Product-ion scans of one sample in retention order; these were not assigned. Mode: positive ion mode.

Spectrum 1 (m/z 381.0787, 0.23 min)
{"data": [[112.8973, 164], [114.8929, 99], [118.0870, 69], [140.0701, 43], [156.0397, 41], [193.0000, 47], [202.0694, 79], [203.0530, 1000], [204.0612, 44], [205.0684, 328], [219.0290, 57], [266.1584, 108], [379.1226, 190], [381.0813, 429]]}

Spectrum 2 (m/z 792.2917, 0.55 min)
{"data": [[120.0813, 483], [121.0839, 40], [141.0553, 43], [145.0499, 80], [149.0608, 32], [163.0603, 79], [166.0866, 1000], [167.0898, 121], [310.1292, 36]]}

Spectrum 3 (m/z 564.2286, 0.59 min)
{"data": [[120.0814, 835], [121.0847, 91], [149.0614, 69], [166.0867, 1000], [167.0895, 122]]}

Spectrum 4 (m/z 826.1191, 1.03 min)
{"data": [[188.0708, 390], [189.0733, 41], [205.0974, 132], [622.0287, 1000], [623.0316, 153]]}

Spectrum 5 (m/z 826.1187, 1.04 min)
{"data": [[188.0709, 357], [189.0744, 40], [205.0976, 145], [622.0291, 1000], [623.0311, 138]]}

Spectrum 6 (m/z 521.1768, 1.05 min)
{"data": [[146.0606, 184], [159.0925, 46], [188.0709, 1000], [189.0741, 152], [205.0977, 195], [206.1001, 32]]}

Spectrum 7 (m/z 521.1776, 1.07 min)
{"data": [[144.0805, 34], [146.0603, 160], [159.0923, 36], [188.0707, 1000], [189.0746, 126], [205.0972, 185]]}

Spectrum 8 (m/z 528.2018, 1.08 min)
{"data": [[74.0083, 43], [120.0118, 45], [146.0594, 133], [156.0290, 365], [174.0399, 834], [178.0167, 87], [188.0015, 70], [188.0706, 1000], [189.0736, 132], [191.0486, 45], [205.0979, 159], [206.0125, 610], [207.0160, 86], [208.0110, 45], [224.0220, 47], [229.0973, 188], [230.0995, 43], [276.1244, 44], [324.1123, 225], [331.1261, 72], [332.1146, 56], [349.1411, 76]]}

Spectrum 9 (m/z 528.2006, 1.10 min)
{"data": [[74.0069, 89], [120.0103, 54], [130.0643, 46], [144.0813, 53], [146.0614, 162], [156.0286, 245], [159.0910, 41], [174.0396, 931], [188.0709, 1000], [189.0738, 142], [205.0967, 102], [206.0103, 458], [207.0108, 62], [208.0110, 48], [229.0974, 164], [230.1030, 44], [276.1248, 43], [324.1100, 150], [329.1129, 69], [332.1146, 85], [347.1214, 42], [349.1392, 97]]}

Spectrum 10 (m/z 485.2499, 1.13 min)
{"data": [[144.0812, 46], [146.0598, 179], [159.0918, 41], [188.0709, 1000], [189.0736, 126], [205.0976, 150], [206.0989, 32]]}

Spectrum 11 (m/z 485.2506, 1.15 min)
{"data": [[144.0802, 49], [146.0601, 140], [159.0904, 33], [188.0709, 1000], [189.0746, 137], [205.0970, 167], [206.0980, 36]]}

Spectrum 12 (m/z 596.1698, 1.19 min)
{"data": [[127.0476, 59], [136.0373, 74], [144.0701, 51], [145.0620, 52], [146.0603, 102], [159.0803, 57], [188.0707, 1000], [189.0743, 121], [191.0477, 682], [193.0485, 61], [205.0959, 62], [207.0781, 74], [225.0380, 59], [231.0438, 349], [238.0691, 59], [257.0594, 132], [259.0740, 126], [281.1105, 50], [302.0821, 50], [320.0887, 47], [449.1148, 196], [489.1138, 57]]}

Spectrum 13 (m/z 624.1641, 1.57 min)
{"data": [[323.0742, 104], [477.9903, 42], [540.0071, 108], [558.0168, 36], [622.0287, 1000]]}

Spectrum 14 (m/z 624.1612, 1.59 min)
{"data": [[323.0744, 114], [477.9901, 51], [540.0054, 117], [558.0175, 40], [622.0289, 1000]]}

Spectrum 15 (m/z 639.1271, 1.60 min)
{"data": [[143.0030, 69], [161.0218, 89], [163.0391, 83], [166.0899, 62], [185.0399, 190], [203.0501, 61], [213.0081, 93], [219.0184, 109], [237.0057, 63], [255.0193, 81], [261.0221, 66], [297.0292, 90], [321.0268, 155], [323.0753, 1000], [324.0813, 121], [339.0389, 680], [340.0477, 67], [341.0361, 73], [357.0496, 880], [358.0494, 101], [477.0719, 125], [478.0779, 62]]}

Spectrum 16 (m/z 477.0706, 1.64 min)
{"data": [[121.0296, 62], [132.0461, 63], [139.0374, 82], [143.0005, 62], [145.0508, 61], [176.9914, 69], [183.0645, 67], [201.0090, 117], [213.0075, 112], [259.1140, 82], [284.1211, 164], [302.1263, 146], [303.1206, 65], [321.0314, 81], [327.1226, 648], [328.1190, 85], [339.0413, 205], [345.1313, 1000], [346.1372, 224], [355.0094, 139], [357.0501, 164], [474.1704, 83]]}

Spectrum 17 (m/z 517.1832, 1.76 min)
{"data": [[136.0382, 32], [144.0807, 1000], [145.0861, 115], [171.0911, 41], [217.0965, 684], [218.0991, 81], [267.1317, 38], [299.1131, 30], [317.1216, 31], [337.0930, 30], [475.1396, 40]]}

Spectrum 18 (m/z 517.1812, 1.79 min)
{"data": [[132.0847, 39], [144.0816, 1000], [145.0837, 120], [161.0649, 35], [167.0776, 41], [172.0922, 38], [202.1089, 44], [213.0909, 33], [217.0985, 511], [218.1006, 66], [219.1036, 49], [232.1018, 30], [248.1422, 32], [345.0569, 33], [363.1086, 31]]}

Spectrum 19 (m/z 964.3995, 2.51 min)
{"data": [[138.0570, 111], [168.0659, 230], [173.0922, 553], [239.1029, 158], [246.0982, 541], [247.1002, 109], [262.1410, 656], [301.1410, 225], [302.1357, 952], [303.1389, 162], [329.1340, 323], [391.1825, 786], [392.1855, 146], [445.1934, 229], [534.2426, 550], [535.2428, 141], [574.2228, 179], [630.2623, 196], [719.3074, 918], [720.3136, 405], [721.3167, 111], [964.3983, 1000]]}

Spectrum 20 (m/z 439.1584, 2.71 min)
{"data": [[84.0820, 24], [113.0227, 23], [131.0501, 22], [136.0626, 30], [148.0758, 28], [157.0465, 34], [163.0389, 21], [167.0723, 27], [177.0573, 27], [178.0886, 21], [185.0434, 93], [201.0348, 22], [202.0606, 103], [203.0592, 36], [259.0797, 44], [270.1292, 27], [278.2137, 27], [288.1482, 58], [359.1317, 22], [408.1477, 32], [437.2048, 25], [439.1578, 1000]]}

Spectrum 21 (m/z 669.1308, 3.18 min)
{"data": [[245.0931, 40], [291.0989, 33], [301.1173, 115], [317.0665, 1000], [318.0692, 178], [319.0728, 36], [319.1289, 182], [320.1360, 32], [335.1159, 41], [379.0997, 295], [380.1024, 40], [380.1929, 51], [669.1304, 44]]}

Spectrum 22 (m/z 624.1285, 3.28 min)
{"data": [[271.0605, 1000], [272.0637, 160], [477.9894, 31], [540.0063, 87], [622.0289, 775]]}

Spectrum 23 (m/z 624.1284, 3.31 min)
{"data": [[271.0610, 211], [272.0638, 32], [477.9908, 43], [540.0068, 115], [558.0179, 36], [622.0297, 1000]]}

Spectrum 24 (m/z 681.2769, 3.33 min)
{"data": [[140.0702, 58], [204.0663, 151], [206.0816, 67], [259.1087, 140], [301.1190, 727], [302.1232, 120], [313.1185, 93], [319.1296, 1000], [320.1328, 187], [335.1232, 40], [337.1403, 152], [345.1450, 53]]}

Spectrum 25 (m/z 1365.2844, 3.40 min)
{"data": [[319.1279, 42], [331.0817, 1000], [332.0858, 176], [333.0872, 31], [337.1404, 72], [507.1149, 126], [683.1461, 993], [684.1492, 351], [685.1509, 100]]}

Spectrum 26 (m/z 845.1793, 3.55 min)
{"data": [[177.0553, 115], [260.0695, 127], [301.0736, 36], [317.0669, 1000], [318.0698, 170], [353.0892, 57], [493.1015, 40]]}

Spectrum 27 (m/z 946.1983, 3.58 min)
{"data": [[147.0446, 194], [177.0560, 37], [230.0583, 96], [231.0636, 32], [269.0463, 40], [271.0611, 1000], [272.0631, 140], [305.0676, 59], [323.0751, 141], [324.0840, 30], [331.0836, 55], [447.0921, 106], [448.0978, 38], [499.1109, 31], [769.1645, 74], [770.1605, 31]]}

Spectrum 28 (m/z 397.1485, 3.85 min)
{"data": [[127.0017, 60], [131.0871, 49], [137.0591, 48], [145.0297, 100], [147.0483, 62], [147.0810, 54], [162.0675, 56], [177.0558, 171], [233.1163, 53], [249.1469, 219], [260.0680, 97], [271.0614, 915], [272.0657, 125], [275.1232, 53], [293.1368, 1000], [294.1380, 146], [311.1474, 194], [353.1562, 186], [383.1142, 51], [394.2649, 94], [395.2383, 112], [397.1490, 958]]}

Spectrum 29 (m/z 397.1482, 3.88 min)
{"data": [[105.0688, 32], [117.0344, 50], [119.0855, 30], [135.0784, 33], [137.0610, 31], [145.0289, 116], [161.0592, 32], [177.0543, 111], [232.0753, 36], [249.1461, 33], [260.0699, 91], [271.0621, 1000], [272.0673, 98], [293.1350, 115], [394.2580, 44], [395.2062, 50], [395.2475, 35], [397.1507, 91]]}

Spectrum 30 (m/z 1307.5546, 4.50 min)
{"data": [[97.0289, 44], [111.0445, 54], [147.0656, 84], [203.1792, 75], [211.0610, 44], [225.0762, 90], [243.0879, 68], [263.0404, 220], [279.1078, 177], [393.3165, 74], [411.3281, 84], [413.3426, 58], [421.3112, 75], [439.3226, 281], [440.3234, 74], [457.3324, 1000], [458.3364, 311], [459.3398, 65], [485.3272, 66], [503.3386, 139], [504.3389, 44], [567.3696, 69]]}

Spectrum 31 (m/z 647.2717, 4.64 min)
{"data": [[175.1462, 193], [177.1645, 173], [187.1481, 290], [189.1637, 196], [201.1627, 172], [203.1801, 258], [351.2138, 507], [411.3247, 145], [437.3394, 188], [455.3540, 196], [457.3336, 308], [460.1831, 227], [472.1459, 303], [473.1568, 632], [474.1679, 440], [475.1695, 155], [504.1751, 155], [505.1842, 1000], [506.1916, 547], [507.1891, 162], [523.1890, 207], [597.2346, 186]]}

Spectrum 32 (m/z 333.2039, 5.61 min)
{"data": [[77.0419, 19], [81.0703, 39], [91.0522, 17], [93.0693, 24], [105.0693, 50], [107.0853, 27], [109.1013, 22], [119.0868, 62], [133.1019, 28], [145.1007, 23], [159.1176, 27], [165.1296, 23], [173.1305, 21], [185.1334, 28], [187.1135, 18], [197.1310, 17], [261.1454, 18], [270.0493, 21], [315.0438, 22], [331.0777, 33], [331.1898, 58], [333.2030, 1000]]}

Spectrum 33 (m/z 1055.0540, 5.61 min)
{"data": [[127.0393, 94], [129.0555, 40], [141.0185, 66], [145.0500, 292], [147.0653, 56], [177.1648, 42], [189.1636, 54], [201.1631, 49], [203.1805, 92], [217.1961, 109], [365.3219, 56], [405.3531, 211], [406.3586, 64], [423.3631, 1000], [424.3670, 325], [425.3714, 53], [441.3735, 74], [567.4064, 123], [568.4068, 51], [581.3856, 92], [599.3973, 84], [600.3968, 35]]}

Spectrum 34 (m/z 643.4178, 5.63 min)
{"data": [[331.1889, 101], [333.2041, 1000], [334.2075, 190], [335.2170, 108]]}

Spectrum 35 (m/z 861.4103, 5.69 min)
{"data": [[119.0899, 6], [163.0594, 9], [164.0632, 6], [189.0910, 13], [191.1075, 9], [243.2105, 7], [259.2082, 8], [261.2231, 10], [262.2284, 7], [316.2769, 5], [439.1910, 32], [439.6891, 7], [440.6867, 6], [537.3018, 7], [859.4792, 12], [859.5839, 5], [861.4088, 1000]]}

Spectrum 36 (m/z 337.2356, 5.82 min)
{"data": [[79.0549, 43], [81.0713, 78], [95.0864, 42], [107.0839, 85], [117.0719, 39], [119.0852, 101], [131.0851, 42], [135.0805, 43], [135.1156, 46], [145.1045, 41], [149.1332, 35], [157.1027, 53], [161.0950, 58], [161.1324, 78], [163.0279, 41], [163.1123, 46], [243.1513, 36], [276.2333, 39], [277.2221, 35], [294.2413, 36], [335.2186, 1000], [337.2337, 918]]}

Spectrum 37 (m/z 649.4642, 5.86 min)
{"data": [[333.2046, 41], [335.2198, 1000], [336.2239, 161], [337.2354, 823], [338.2398, 114]]}

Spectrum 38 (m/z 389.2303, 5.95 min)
{"data": [[95.0851, 49], [132.0656, 120], [133.0727, 36], [133.1000, 63], [139.0382, 36], [147.1208, 39], [159.1148, 43], [161.1304, 40], [197.0840, 39], [247.0866, 60], [308.1442, 43], [387.1996, 44], [389.2298, 1000]]}

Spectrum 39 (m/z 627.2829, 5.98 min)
{"data": [[319.1895, 6], [335.2192, 26], [463.2184, 10], [464.2169, 8], [494.2321, 9], [495.2395, 7], [507.2397, 30], [508.2425, 11], [526.2624, 6], [539.2327, 11], [542.0132, 11], [566.2518, 7], [567.2618, 139], [568.2640, 60], [569.2781, 13], [596.2632, 13], [609.2679, 14], [624.0319, 64], [625.0332, 10], [625.2581, 9], [625.4083, 12], [627.2812, 1000]]}

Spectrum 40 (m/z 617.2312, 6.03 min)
{"data": [[264.9707, 105], [269.9357, 77], [282.9800, 211], [283.0184, 141], [289.9473, 75], [300.9896, 183], [317.1790, 219], [331.9559, 83], [335.1912, 91], [337.2736, 94], [351.9607, 66], [391.2126, 61], [393.9710, 198], [413.9754, 126], [415.9734, 111], [455.9891, 127], [475.9973, 190], [477.9899, 344], [519.3148, 85], [540.0060, 748], [558.0180, 243], [617.2302, 1000]]}

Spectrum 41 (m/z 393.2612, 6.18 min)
{"data": [[105.0710, 36], [110.0677, 32], [117.0713, 32], [119.0871, 58], [121.1003, 38], [133.1039, 40], [135.0832, 43], [157.0996, 33], [193.0825, 44], [235.0969, 46], [315.1619, 103], [316.1608, 37], [317.1949, 31], [333.1737, 171], [334.1812, 53], [335.2239, 32], [351.1874, 65], [391.2007, 57], [391.2466, 250], [393.2605, 1000]]}

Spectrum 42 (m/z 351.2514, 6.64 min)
{"data": [[91.0555, 98], [93.0706, 152], [105.0724, 103], [107.0870, 113], [109.0658, 55], [109.1022, 160], [121.1007, 73], [131.0854, 94], [135.1173, 103], [137.0581, 49], [149.0237, 79], [149.1337, 91], [159.1162, 110], [167.1463, 51], [219.1758, 52], [235.0928, 68], [291.1176, 53], [293.1323, 134], [317.2075, 49], [349.1678, 71], [349.2319, 61], [351.2476, 1000]]}

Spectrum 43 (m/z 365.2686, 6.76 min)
{"data": [[105.0695, 79], [121.0995, 61], [123.0412, 85], [125.0587, 67], [133.0959, 46], [135.0801, 72], [135.1177, 83], [137.0584, 106], [147.1161, 71], [149.0999, 65], [152.0805, 47], [163.1155, 49], [165.1267, 60], [181.1260, 47], [217.1566, 63], [221.1547, 51], [327.1839, 74], [347.2542, 486], [348.2577, 119], [363.1801, 50], [363.2496, 87], [365.2675, 1000]]}

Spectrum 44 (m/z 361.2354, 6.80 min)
{"data": [[107.0863, 54], [109.0999, 87], [235.1238, 54], [359.2126, 50], [361.2342, 1000]]}

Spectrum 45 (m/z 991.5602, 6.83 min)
{"data": [[259.2121, 8], [275.2028, 7], [335.2578, 7], [339.1936, 25], [403.1907, 6], [609.4487, 6], [610.4540, 15], [656.4221, 9], [657.3949, 6], [660.4402, 6], [691.4067, 11], [694.4167, 38], [695.4160, 16], [697.3467, 37], [698.3476, 15], [987.5643, 11], [988.5440, 10], [988.5917, 8], [989.2446, 7], [989.4481, 7], [989.5499, 14], [991.5604, 1000]]}

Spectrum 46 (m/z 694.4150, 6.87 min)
{"data": [[123.0446, 47], [139.0735, 44], [181.0852, 35], [209.0776, 26], [223.0916, 26], [239.0946, 26], [323.1476, 27], [339.1953, 34], [361.2383, 59], [363.2410, 33], [367.1710, 28], [369.1581, 29], [476.3175, 46], [501.3439, 26], [547.3461, 239], [548.3453, 77], [581.3334, 30], [691.3879, 45], [691.4427, 33], [692.4138, 30], [692.4579, 36], [694.4166, 1000]]}

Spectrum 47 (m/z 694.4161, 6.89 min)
{"data": [[135.1163, 108], [137.0582, 72], [149.0959, 76], [149.1306, 75], [209.0796, 150], [223.0933, 64], [237.1086, 74], [291.1638, 64], [307.1904, 59], [327.1809, 84], [351.1781, 66], [361.2198, 73], [397.1832, 64], [397.2124, 64], [420.2451, 70], [421.2533, 133], [547.3398, 210], [548.3494, 85], [691.4199, 107], [691.4603, 129], [692.4650, 64], [694.4146, 1000]]}

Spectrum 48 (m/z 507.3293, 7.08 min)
{"data": [[137.0611, 50], [165.0528, 45], [197.0765, 35], [219.0982, 42], [241.1107, 37], [331.2229, 79], [332.2241, 53], [333.1641, 44], [335.1899, 52], [337.2014, 38], [339.2863, 63], [381.1897, 41], [475.3043, 226], [505.3093, 42], [505.3460, 67], [507.3269, 1000]]}

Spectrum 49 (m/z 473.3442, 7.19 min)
{"data": [[95.0869, 53], [107.0836, 52], [123.0428, 128], [137.0562, 72], [138.0614, 76], [147.1148, 62], [165.0533, 76], [237.1404, 64], [267.1244, 86], [343.2302, 66], [357.2463, 62], [373.2299, 53], [470.3249, 59], [471.2889, 64], [471.3378, 68], [473.3464, 1000]]}

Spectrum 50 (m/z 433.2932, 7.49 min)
{"data": [[136.0616, 66], [141.0881, 59], [193.0827, 87], [229.1223, 95], [369.2397, 1000], [370.2443, 308], [371.2450, 75], [375.2664, 71], [377.1560, 62], [401.2666, 333], [402.2659, 142], [433.2942, 462]]}

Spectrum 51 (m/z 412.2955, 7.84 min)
{"data": [[123.0423, 31], [123.0811, 38], [161.0934, 35], [177.1280, 39], [223.0945, 47], [237.1132, 33], [295.1985, 59], [313.2051, 117], [331.2153, 135], [349.2240, 34], [376.3184, 1000], [377.3254, 250], [378.3173, 33]]}

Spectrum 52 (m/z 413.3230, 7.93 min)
{"data": [[109.1005, 30], [165.0501, 29], [179.0706, 47], [179.1036, 34], [193.0846, 39], [197.0786, 28], [205.0802, 23], [209.0796, 88], [224.0955, 23], [237.1108, 26], [283.1144, 28], [324.1902, 23], [331.2101, 29], [337.1993, 28], [353.2704, 30], [355.2102, 24], [376.3170, 123], [377.3206, 49], [411.2334, 23], [413.3235, 1000]]}

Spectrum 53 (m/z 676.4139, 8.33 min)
{"data": [[123.0448, 36], [197.0766, 18], [209.0790, 26], [211.0958, 20], [237.1081, 23], [311.1346, 21], [323.1438, 17], [336.1753, 20], [337.2740, 18], [549.3099, 18], [561.2336, 39], [562.2272, 25], [563.3391, 15], [600.1543, 210], [601.1543, 38], [602.1509, 62], [603.1641, 29], [605.2162, 17], [637.2359, 26], [646.1445, 24], [674.4371, 21], [676.4146, 1000]]}

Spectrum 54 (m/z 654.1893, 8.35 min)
{"data": [[237.1103, 31], [494.1519, 136], [495.1573, 48], [496.1552, 51], [521.1409, 66], [522.1431, 41], [523.1418, 31], [539.2427, 77], [594.1680, 1000], [595.1724, 324], [596.1687, 455], [597.1677, 136], [654.1887, 47]]}

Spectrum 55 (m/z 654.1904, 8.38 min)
{"data": [[121.1007, 42], [123.0428, 61], [181.0857, 33], [195.1015, 72], [209.0778, 62], [210.1487, 35], [237.1135, 35], [311.1464, 39], [341.1542, 33], [494.1518, 197], [495.1491, 42], [496.1568, 96], [521.1500, 51], [522.1412, 47], [537.1735, 48], [538.1686, 33], [539.2452, 39], [594.1678, 1000], [595.1703, 448], [596.1673, 519], [597.1696, 164], [598.1828, 34]]}

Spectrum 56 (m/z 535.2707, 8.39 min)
{"data": [[123.0420, 42], [137.0570, 47], [179.0669, 49], [184.9792, 37], [197.0798, 50], [233.1146, 39], [237.1095, 37], [255.1159, 44], [282.2792, 56], [285.0146, 76], [295.1537, 37], [351.1761, 44], [355.0753, 44], [435.2574, 56], [437.2703, 35], [448.2275, 40], [507.2756, 166], [508.2518, 53], [533.2526, 35], [533.3552, 57], [533.3810, 88], [535.2688, 1000]]}

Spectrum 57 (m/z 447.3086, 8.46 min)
{"data": [[149.0253, 65], [196.1106, 55], [221.1142, 76], [279.1583, 48], [415.2802, 205], [416.2826, 76], [445.3217, 100], [447.3067, 1000]]}

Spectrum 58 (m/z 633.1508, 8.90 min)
{"data": [[73.0494, 32], [122.0646, 24], [123.0408, 32], [181.0848, 35], [195.0962, 30], [197.0783, 35], [209.0773, 29], [223.0637, 90], [225.0576, 35], [237.1115, 49], [285.0063, 42], [287.0129, 28], [299.0622, 51], [300.0609, 30], [301.0591, 28], [329.1546, 26], [351.1740, 29], [355.0684, 42], [356.0708, 35], [357.0749, 72], [631.3317, 32], [633.1473, 1000]]}

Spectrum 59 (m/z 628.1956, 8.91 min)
{"data": [[123.0420, 159], [179.0695, 110], [195.1008, 87], [197.0794, 105], [209.0762, 79], [223.0629, 497], [225.0460, 256], [237.1119, 121], [281.0506, 149], [285.0108, 271], [287.0061, 97], [299.0645, 367], [300.0585, 83], [323.1538, 73], [341.0223, 115], [355.0705, 1000], [356.0684, 223], [357.0690, 268], [359.0268, 255], [371.1004, 188], [429.0862, 112], [625.3213, 73]]}

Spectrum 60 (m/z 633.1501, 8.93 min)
{"data": [[123.0438, 97], [137.0585, 50], [139.0729, 55], [163.0749, 47], [181.0835, 76], [207.0961, 45], [225.0454, 49], [237.1085, 71], [287.0102, 56], [299.0578, 58], [301.0619, 73], [307.1506, 49], [329.1553, 59], [355.0666, 87], [357.0704, 165], [358.0746, 65], [361.0324, 63], [363.1750, 51], [369.1881, 46], [563.4314, 48], [631.3256, 56], [633.1511, 1000]]}

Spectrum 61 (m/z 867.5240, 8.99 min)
{"data": [[181.0816, 58], [184.8917, 46], [191.1417, 44], [195.0999, 98], [209.1528, 79], [239.0876, 41], [283.1511, 40], [321.2115, 52], [339.1399, 47], [340.2246, 42], [341.1528, 44], [361.2432, 42], [367.1758, 44], [395.1826, 48], [405.2594, 41], [406.2634, 41], [423.2733, 131], [424.2732, 114], [453.2149, 49], [863.5715, 49], [867.5200, 1000]]}

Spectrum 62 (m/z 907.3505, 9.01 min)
{"data": [[209.0792, 11], [267.1239, 11], [369.1865, 8], [381.1945, 16], [401.1771, 9], [515.1958, 8], [529.2871, 8], [886.3755, 9], [887.3780, 10], [907.3493, 1000]]}

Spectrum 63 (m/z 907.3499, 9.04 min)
{"data": [[123.0422, 10], [179.0709, 6], [197.0766, 7], [256.8225, 5], [475.2159, 6], [515.1940, 15], [516.1926, 5], [587.5424, 6], [886.3614, 6], [887.3776, 11], [907.3498, 1000]]}

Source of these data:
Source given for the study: Rhinoceros
MS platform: maXis
Preparation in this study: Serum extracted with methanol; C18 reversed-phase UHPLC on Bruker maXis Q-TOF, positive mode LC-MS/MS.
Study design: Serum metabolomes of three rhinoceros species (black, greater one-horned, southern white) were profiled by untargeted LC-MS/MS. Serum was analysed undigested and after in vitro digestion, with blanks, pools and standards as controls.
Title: SD Zoo - Rhino serum - 2020
